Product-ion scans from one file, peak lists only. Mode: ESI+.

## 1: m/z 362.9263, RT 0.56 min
**++++ [> 60 %]** 362.9263

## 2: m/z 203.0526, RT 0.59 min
**++++ [> 60 %]** 203.0527

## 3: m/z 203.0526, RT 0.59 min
**++++ [> 60 %]** 203.0526
**+ [≤ 5 %]** 123.0970 / 104.0857 / 72.0072 / 61.9106

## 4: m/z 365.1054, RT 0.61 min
**++++ [> 60 %]** 365.1054

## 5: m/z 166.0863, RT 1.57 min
**++++ [> 60 %]** 166.0863

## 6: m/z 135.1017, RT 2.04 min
**++++ [> 60 %]** 135.1017
**+ [≤ 5 %]** 134.0966

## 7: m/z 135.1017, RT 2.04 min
**++++ [> 60 %]** 73.0656
**+++ [25–60 %]** 96.8358
**++ [5–25 %]** 83.4961 / 54.0390 / 70.7461

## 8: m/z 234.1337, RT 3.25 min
**++++ [> 60 %]** 234.1337

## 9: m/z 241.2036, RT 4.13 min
**++++ [> 60 %]** 241.2037

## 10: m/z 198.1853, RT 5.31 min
**++++ [> 60 %]** 198.1853

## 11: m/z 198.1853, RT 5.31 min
**++++ [> 60 %]** 198.1853
**+ [≤ 5 %]** 97.1015 / 96.8325 / 56.4177 / 96.8382 / 141.1378 / 107.5727 / 134.7506

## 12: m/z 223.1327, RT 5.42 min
**++++ [> 60 %]** 223.1329

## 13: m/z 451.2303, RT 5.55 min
**++++ [> 60 %]** 451.2303

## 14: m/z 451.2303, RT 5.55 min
**++++ [> 60 %]** 451.2303
**++ [5–25 %]** 395.1666
**+ [≤ 5 %]** 74.0881 / 246.7337 / 275.1337 / 335.8093 / 207.9436 / 257.8192 / 282.8202

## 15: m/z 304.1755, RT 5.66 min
**++++ [> 60 %]** 304.1754

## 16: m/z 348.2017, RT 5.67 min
**++++ [> 60 %]** 348.2017

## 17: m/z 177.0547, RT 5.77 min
**++++ [> 60 %]** 177.0547

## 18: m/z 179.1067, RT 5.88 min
**++++ [> 60 %]** 179.1067

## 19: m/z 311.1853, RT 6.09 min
**++++ [> 60 %]** 311.1853

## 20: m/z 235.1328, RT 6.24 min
**++++ [> 60 %]** 235.1329
**+ [≤ 5 %]** 234.1340

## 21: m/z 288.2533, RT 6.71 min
**++++ [> 60 %]** 288.2534

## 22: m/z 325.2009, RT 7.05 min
**++++ [> 60 %]** 325.2008

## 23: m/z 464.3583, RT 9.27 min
**++++ [> 60 %]** 464.3584

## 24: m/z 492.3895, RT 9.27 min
**++++ [> 60 %]** 492.3894

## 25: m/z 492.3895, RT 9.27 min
**++++ [> 60 %]** 492.3896 / 171.1379
**+++ [25–60 %]** 184.8842
**++ [5–25 %]** 165.8643 / 61.0470 / 198.1061

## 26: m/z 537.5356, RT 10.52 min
**++++ [> 60 %]** 537.5356

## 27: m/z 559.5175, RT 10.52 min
**++++ [> 60 %]** 559.5174

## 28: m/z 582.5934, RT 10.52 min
**++++ [> 60 %]** 582.5934

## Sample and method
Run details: a blank or control run
